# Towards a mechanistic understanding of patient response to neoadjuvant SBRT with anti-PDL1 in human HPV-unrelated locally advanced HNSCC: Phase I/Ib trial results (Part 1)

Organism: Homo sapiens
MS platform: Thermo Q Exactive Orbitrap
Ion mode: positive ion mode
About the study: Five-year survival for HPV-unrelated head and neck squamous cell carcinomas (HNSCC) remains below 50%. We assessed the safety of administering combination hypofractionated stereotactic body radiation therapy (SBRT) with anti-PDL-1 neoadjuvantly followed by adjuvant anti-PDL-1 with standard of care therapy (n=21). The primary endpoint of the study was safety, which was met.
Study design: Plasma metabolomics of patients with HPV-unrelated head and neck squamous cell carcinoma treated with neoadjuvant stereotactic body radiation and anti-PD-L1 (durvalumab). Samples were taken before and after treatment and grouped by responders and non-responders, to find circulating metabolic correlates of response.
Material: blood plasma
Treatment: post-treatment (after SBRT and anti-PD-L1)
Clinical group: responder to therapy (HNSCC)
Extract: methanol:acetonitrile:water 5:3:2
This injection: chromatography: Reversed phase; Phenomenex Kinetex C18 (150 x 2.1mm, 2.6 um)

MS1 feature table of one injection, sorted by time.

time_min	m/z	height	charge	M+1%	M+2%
1.49	105.111	4.5e4	-	-	-
1.49	157.085	3.6e4	-	-	-
1.49	675.808	3.5e4	-	-	-
1.49	647.797	3.5e4	-	-	-
1.49	521.900	3.3e4	-	-	-
1.49	164.070	3.3e4	-	-	-
1.50	356.885	4.2e4	-	-	-
1.50	376.897	3.6e4	-	-	-
1.50	71.050	3.0e4	-	-	-
1.50	118.065	2.6e4	-	-	-
1.50	356.383	2.3e5	-	-	-
1.50	269.107	3.0e4	-	-	-
1.50	101.035	3.0e4	-	-	-
1.52	169.035	2.9e4	-	-	-
1.52	109.076	2.8e4	-	-	-
1.52	634.250	8.4e4	-	-	-
1.52	347.378	7.9e4	-	-	-
1.52	632.242	5.2e4	-	-	-
1.52	70.308	4.7e4	-	-	-
1.52	672.830	3.9e4	-	-	-
1.52	196.097	3.5e4	-	-	-
1.52	201.075	3.3e4	-	-	-
1.52	107.086	2.8e4	-	-	-
1.52	235.092	2.7e4	-	-	-
1.52	583.818	2.4e4	-	-	-
1.52	210.112	2.2e4	-	-	-
1.53	140.082	3.1e4	-	-	-
1.53	117.074	3.0e4	-	-	-
1.53	234.059	3.0e4	-	-	-
1.53	159.101	2.6e4	-	-	-
1.53	305.178	2.5e4	-	-	-
1.53	143.081	2.4e4	-	-	-
1.53	180.102	3.5e4	-	-	-
1.53	504.874	3.3e4	-	-	-
1.53	225.185	3.2e4	-	-	-
1.53	110.072	2.2e4	-	-	-
1.54	124.039	3.3e5	-	-	-
1.54	375.877	1.4e5	-	-	-
1.54	359.903	1.4e5	-	-	-
1.54	217.105	3.2e4	-	-	-
1.54	182.058	3.2e4	-	-	-
1.54	129.091	2.7e4	-	-	-
1.54	429.089	2.7e4	-	-	-
1.54	169.097	2.2e4	-	-	-
1.54	85.077	1.8e5	-	-	-
1.54	112.087	3.2e4	-	-	-
1.54	227.164	2.4e4	-	-	-
1.54	186.112	1.8e4	-	-	-
1.55	140.070	7.4e4	-	-	-
1.55	237.221	3.3e4	-	-	-
1.55	331.284	2.9e4	-	-	-
1.55	130.077	2.9e4	-	-	-
1.55	81.034	2.8e4	-	-	-
1.55	349.085	4.1e4	-	-	-
1.55	172.169	2.7e4	-	-	-
1.56	606.325	5.0e4	-	-	-
1.56	179.143	2.9e4	-	-	-
1.57	200.201	3.6e4	-	-	-
1.57	95.061	1.9e4	-	-	-
1.57	75.045	3.1e4	-	-	-
1.57	267.268	2.9e4	-	-	-
1.57	145.040	2.9e4	-	-	-
1.57	241.179	2.2e4	-	-	-
1.58	235.071	1.2e5	-	-	-
1.58	157.086	6.5e4	-	-	-
1.58	538.146	5.2e4	-	-	-
1.58	83.050	4.9e4	-	-	-
1.58	362.983	4.5e4	-	-	-
1.58	632.222	4.3e4	-	-	-
1.58	376.962	4.0e4	-	-	-
1.58	153.054	2.7e4	-	-	-
1.58	177.087	2.6e4	-	-	-
1.58	489.883	6.3e4	-	-	-
1.58	348.395	4.5e4	-	-	-
1.58	670.814	3.1e4	-	-	-
1.58	71.050	3.0e4	-	-	-
1.58	113.096	2.5e4	-	-	-
1.59	297.242	2.9e4	-	-	-
1.59	940.632	1.1e5	-	-	-
1.59	653.734	9.3e4	-	-	-
1.59	626.263	4.4e4	-	-	-
1.59	292.912	4.3e4	-	-	-
1.59	672.831	4.2e4	-	-	-
1.59	524.838	3.5e4	-	-	-
1.59	373.080	2.9e4	-	-	-
1.59	148.977	2.6e4	-	-	-
1.59	656.227	2.3e4	-	-	-
1.59	159.101	2.2e4	-	-	-
1.60	392.957	2.5e4	-	-	-
1.60	161.096	1.9e4	-	-	-
1.60	165.091	3.2e4	-	-	-
1.60	135.117	2.6e4	-	-	-
1.61	75.056	1.3e5	-	-	-
1.61	120.066	3.9e4	-	-	-
1.61	375.954	3.9e4	-	-	-
1.61	167.081	3.7e4	-	-	-
1.61	594.155	3.2e4	-	-	-
1.61	201.148	3.0e4	-	-	-
1.61	281.247	2.5e4	-	-	-
1.61	595.156	2.2e4	-	-	-
1.61	128.019	1.7e4	-	-	-
1.62	211.169	2.6e4	-	-	-
1.62	447.099	2.3e4	-	-	-
1.62	74.097	2.8e5	-	-	-
1.62	633.751	2.6e5	-	-	-
1.62	640.807	1.2e5	-	-	-
1.62	211.133	3.1e4	-	-	-
1.62	359.028	2.7e4	-	-	-
1.62	193.122	2.4e4	-	-	-
1.62	185.128	1.8e4	-	-	-
1.63	366.111	8.6e4	-	-	-
1.63	326.865	4.1e4	-	-	-
1.63	187.071	3.7e4	-	-	-
1.63	675.808	3.2e4	-	-	-
1.63	188.091	3.0e4	-	-	-
1.63	150.027	2.8e4	-	-	-
1.63	645.816	2.3e4	-	-	-
1.63	184.097	2.6e4	-	-	-
1.63	269.107	2.4e4	-	-	-
1.64	103.039	9.7e4	-	-	-
1.64	631.382	6.5e4	-	-	-
1.64	155.081	3.5e4	-	-	-
1.64	117.074	2.7e4	-	-	-
1.64	119.086	2.3e4	-	-	-
1.64	74.061	2.9e5	-	-	-
1.64	74.097	2.8e5	-	-	-
1.64	699.863	8.0e4	-	-	-
1.64	654.732	6.7e4	-	-	-
1.64	207.033	4.6e4	-	-	-
1.64	150.077	3.6e4	-	-	-
1.64	112.018	3.3e4	-	-	-
1.64	125.023	3.2e4	-	-	-
1.64	146.060	2.8e4	-	-	-
1.64	109.065	2.7e4	-	-	-
1.64	159.065	2.7e4	-	-	-
1.64	235.169	2.6e4	-	-	-
1.64	110.072	2.6e4	-	-	-
1.64	202.107	2.6e4	-	-	-
1.64	203.091	2.0e4	-	-	-
1.65	948.616	3.8e4	-	-	-
1.65	182.092	3.0e4	-	-	-
1.65	163.112	2.3e4	-	-	-
1.65	129.046	8.0e4	-	-	-
1.65	125.043	3.1e4	-	-	-
1.65	196.097	2.7e4	-	-	-
1.66	641.737	8.5e4	-	-	-
1.66	194.081	5.7e4	-	-	-
1.66	622.990	1.2e5	-	-	-
1.66	153.054	3.5e4	-	-	-
1.66	95.061	3.0e4	-	-	-
1.67	640.799	2.4e5	-	-	-
1.67	297.242	3.8e4	-	-	-
1.67	166.050	3.5e4	-	-	-
1.67	137.071	3.2e4	-	-	-
1.68	622.998	2.9e5	-	-	-
1.68	640.790	2.9e5	-	-	-
1.68	194.117	5.6e4	-	-	-
1.68	673.846	5.5e4	-	-	-
1.68	221.117	3.7e4	-	-	-
1.68	376.896	3.2e4	-	-	-
1.68	109.029	3.2e4	-	-	-
1.68	539.867	2.2e5	1	18	-
1.68	625.761	9.0e4	-	-	-
1.68	632.224	8.0e4	-	-	-
1.68	615.179	5.2e4	-	-	-
1.68	171.138	2.7e4	-	-	-
1.69	522.840	1.7e5	-	-	-
1.69	571.757	7.1e4	-	-	-
1.69	118.050	4.8e4	-	-	-
1.69	586.804	4.6e4	-	-	-
1.69	675.836	9.4e4	-	-	-
1.69	243.099	9.1e4	-	-	-
1.69	524.838	4.5e4	-	-	-
1.69	201.075	3.5e4	-	-	-
1.70	319.962	1.0e5	-	-	-
1.70	614.368	1.0e5	-	-	-
1.70	426.843	7.3e4	-	-	-
1.70	689.806	6.4e4	-	-	-
1.70	117.091	4.6e4	-	-	-
1.70	127.112	4.4e4	-	-	-
1.70	606.324	2.4e5	-	-	-
1.70	342.959	8.6e4	-	-	-
1.70	623.381	7.5e4	-	-	-
1.70	569.778	7.0e4	-	-	-
1.70	68.929	4.6e4	-	-	-
1.70	595.133	3.7e4	-	-	-
1.71	403.852	1.6e5	-	-	-
1.71	554.755	1.5e5	-	-	-
1.71	606.345	1.1e5	-	-	-
1.71	623.021	7.9e4	-	-	-
1.71	441.866	7.1e4	-	-	-
1.71	646.801	3.4e5	-	-	-
1.71	185.128	1.7e5	-	-	-
1.71	596.765	1.6e5	-	-	-
1.71	155.800	1.4e5	-	-	-
1.71	317.951	1.4e5	-	-	-
1.71	192.054	1.1e5	-	-	-
1.71	570.785	9.4e4	-	-	-
1.71	445.861	8.8e4	-	-	-
1.71	100.040	8.1e4	-	-	-
1.71	146.053	6.3e4	-	-	-
1.71	126.091	5.4e4	-	-	-
1.71	115.706	4.6e4	-	-	-
1.71	115.704	4.1e4	-	-	-
1.71	198.992	3.5e4	-	-	-
1.71	127.058	3.2e4	-	-	-
1.72	445.119	2.0e5	1	37	26
1.72	401.994	1.9e5	-	-	-
1.72	147.065	1.8e5	-	-	-
1.72	253.128	1.2e5	-	-	-
1.72	504.874	9.9e4	-	-	-
1.72	182.081	5.6e4	-	-	-
1.72	667.175	5.3e4	-	-	-
1.72	468.854	5.2e4	-	-	-
1.72	69.560	5.2e4	-	-	-
1.72	149.060	4.6e4	-	-	-
1.72	269.247	4.5e4	-	-	-
1.72	299.258	4.0e4	-	-	-
1.72	111.044	3.5e5	-	-	-
1.72	239.149	3.4e5	-	-	-
1.72	146.060	3.2e5	-	-	-
1.72	159.092	1.9e5	-	-	-
1.72	144.081	1.9e5	-	-	-
1.72	115.076	1.1e5	-	-	-
1.72	99.081	9.3e4	-	-	-
1.72	444.857	9.0e4	-	-	-
1.72	640.771	7.6e4	-	-	-
1.72	114.063	6.8e4	-	-	-
1.72	157.122	5.1e4	-	-	-
1.72	83.040	4.9e4	-	-	-
1.73	237.087	3.3e5	-	-	-
1.73	633.751	2.7e5	-	-	-
1.73	359.903	2.2e5	-	-	-
1.73	940.631	1.4e5	-	-	-
1.73	521.900	1.4e5	-	-	-
1.73	368.393	1.1e5	-	-	-
1.73	657.815	9.9e4	-	-	-
1.73	687.865	9.3e4	-	-	-
1.73	677.782	7.8e4	-	-	-
1.73	698.727	7.1e4	-	-	-
1.73	223.117	6.9e4	-	-	-
1.73	162.076	5.9e4	-	-	-
1.73	520.138	5.4e4	-	-	-
1.73	172.133	3.8e4	-	-	-
1.73	85.068	3.7e4	-	-	-
1.73	314.180	3.3e5	-	-	-
1.73	375.878	2.6e5	-	-	-
1.73	297.154	1.5e5	-	-	-
1.73	158.118	1.1e5	-	-	-
1.73	133.086	1.0e5	-	-	-
1.73	349.183	8.0e4	-	-	-
1.73	157.086	5.4e4	-	-	-
1.73	203.091	4.3e4	-	-	-
1.74	327.201	3.4e5	-	-	-
1.74	149.023	3.2e5	-	-	-
1.74	533.938	3.2e5	-	-	-
1.74	629.194	2.8e5	1	49	21
1.74	81.521	2.6e5	-	-	-
1.74	235.071	2.4e5	-	-	-
1.74	270.191	2.2e5	-	-	-
1.74	355.069	2.2e5	-	-	-
1.74	158.961	1.6e5	-	-	-
1.74	510.862	1.5e5	-	-	-
1.74	179.128	1.5e5	-	-	-
1.74	702.213	1.5e5	1	48	31
1.74	137.987	1.0e5	-	-	-
1.74	171.993	8.5e4	-	-	-
1.74	171.034	8.5e4	-	-	-
1.74	199.180	8.5e4	-	-	-
1.74	199.096	8.1e4	-	-	-
1.74	139.086	8.1e4	-	-	-
1.74	158.096	8.1e4	-	-	-
1.74	82.538	7.4e4	-	-	-
1.74	508.188	7.3e4	-	-	-
1.74	242.982	7.0e4	-	-	-
1.74	143.107	6.5e4	-	-	-
1.74	139.982	6.3e4	-	-	-
1.74	287.148	6.3e4	-	-	-
1.74	151.061	6.3e4	-	-	-
1.74	268.978	6.1e4	-	-	-
1.74	150.128	6.0e4	-	-	-
1.74	557.175	5.8e4	-	-	-
1.74	442.874	5.6e4	-	-	-
1.74	158.986	5.6e4	-	-	-
1.74	160.097	5.3e4	-	-	-
1.74	177.112	4.7e4	-	-	-
1.74	122.071	4.7e4	-	-	-
1.74	141.959	4.6e4	-	-	-
1.74	117.066	4.2e4	-	-	-
1.74	115.964	3.7e4	-	-	-
1.74	264.090	3.7e4	-	-	-
1.74	121.101	3.3e4	-	-	-
1.75	100.076	3.1e5	-	-	-
1.75	74.061	2.7e5	-	-	-
1.75	199.988	1.9e5	-	-	-
1.75	143.040	1.6e5	-	-	-
1.75	480.157	1.5e5	1	40	-
1.75	346.009	1.4e5	-	-	-
1.75	371.227	1.3e5	-	-	-
1.75	341.180	1.2e5	-	-	-
1.75	293.098	1.1e5	-	-	-
1.75	69.046	9.4e4	-	-	-
1.75	200.972	7.2e4	-	-	-
1.75	94.546	7.2e4	-	-	-
1.75	145.035	7.2e4	-	-	-
1.75	156.102	7.0e4	-	-	-
1.75	236.149	6.9e4	-	-	-
1.75	167.998	6.3e4	-	-	-
1.75	186.956	6.1e4	-	-	-
1.75	185.117	5.8e4	-	-	-
1.75	184.985	5.6e4	-	-	-
1.75	557.171	5.6e4	-	-	-
1.75	165.091	5.2e4	-	-	-
1.75	111.541	5.1e4	-	-	-
1.75	656.226	4.8e4	-	-	-
1.75	241.074	4.4e4	-	-	-
1.75	143.997	4.3e4	-	-	-
1.75	127.087	3.2e4	-	-	-
1.75	182.985	2.9e5	-	-	-
1.75	90.526	2.3e5	-	-	-
1.75	372.186	2.3e5	-	-	-
1.75	531.922	2.3e5	-	-	-
1.75	314.217	2.2e5	-	-	-
1.75	113.964	1.7e5	-	-	-
1.75	158.003	1.6e5	-	-	-
1.75	125.986	1.4e5	-	-	-
1.75	151.035	1.3e5	-	-	-
1.75	297.190	1.2e5	-	-	-
1.75	99.532	1.2e5	-	-	-
1.75	135.102	1.1e5	-	-	-
1.75	127.075	9.9e4	-	-	-
1.75	527.891	8.3e4	-	-	-
1.75	195.993	7.6e4	-	-	-
1.75	217.107	7.1e4	-	-	-
1.75	199.029	7.1e4	-	-	-
1.75	139.988	7.0e4	-	-	-
1.75	415.253	6.4e4	-	-	-
1.75	174.112	6.0e4	-	-	-
1.75	100.113	5.5e4	-	-	-
1.75	73.533	5.5e4	-	-	-
1.75	169.977	5.3e4	-	-	-
1.75	208.039	5.2e4	-	-	-
1.75	173.078	4.9e4	-	-	-
1.75	176.013	4.8e4	-	-	-
1.75	148.018	4.7e4	-	-	-
1.75	173.117	4.3e4	-	-	-
1.75	264.180	4.0e4	-	-	-
1.75	75.101	3.8e4	-	-	-
1.76	645.818	3.6e5	-	-	-
1.76	508.846	3.5e5	-	-	-
1.76	140.079	3.3e5	-	-	-
1.76	446.259	2.5e5	-	-	-
1.76	359.960	2.4e5	-	-	-
1.76	72.082	2.0e5	-	-	-
1.76	98.513	1.7e5	-	-	-
1.76	102.536	1.3e5	-	-	-
1.76	358.243	1.3e5	-	-	-
1.76	161.057	1.2e5	-	-	-
1.76	213.112	1.1e5	-	-	-
1.76	95.044	1.1e5	-	-	-
1.76	223.988	1.0e5	-	-	-
1.76	124.087	9.9e4	-	-	-
1.76	153.091	9.7e4	-	-	-
1.76	110.522	9.3e4	-	-	-
1.76	89.060	8.9e4	-	-	-
1.76	131.534	8.7e4	-	-	-
1.76	153.127	8.2e4	-	-	-
1.76	125.096	8.2e4	-	-	-
1.76	200.128	7.5e4	-	-	-
1.76	125.060	6.7e4	-	-	-
1.76	109.522	5.8e4	-	-	-
1.76	196.017	5.6e4	-	-	-
1.76	109.023	5.3e4	-	-	-
1.76	137.060	5.3e4	-	-	-
1.76	177.102	5.0e4	-	-	-
1.76	81.018	4.1e4	-	-	-
1.76	109.065	4.0e4	-	-	-
1.76	520.332	1.4e5	-	-	-
1.76	160.133	9.1e4	-	-	-
1.76	490.285	7.9e4	-	-	-
1.76	137.096	5.7e4	-	-	-
1.77	366.112	1.1e5	-	-	-
1.77	197.128	1.1e5	-	-	-
1.77	121.065	6.9e4	-	-	-
1.77	829.946	3.5e5	-	-	-
1.77	829.570	3.4e5	-	-	-
1.77	664.058	3.3e5	-	-	-
1.77	123.081	3.0e5	-	-	-
1.77	663.857	3.0e5	-	-	-
1.77	664.158	2.9e5	-	-	-
1.77	948.223	2.6e5	-	-	-
1.77	737.397	2.1e5	3	188	-
1.77	829.445	1.9e5	-	-	-
1.77	284.206	1.5e5	-	-	-
1.77	287.100	1.4e5	-	-	-
1.77	628.792	1.4e5	-	-	-
1.77	97.065	1.1e5	-	-	-
1.77	590.776	1.0e5	-	-	-
1.77	159.084	1.0e5	-	-	-
1.77	243.134	1.0e5	-	-	-
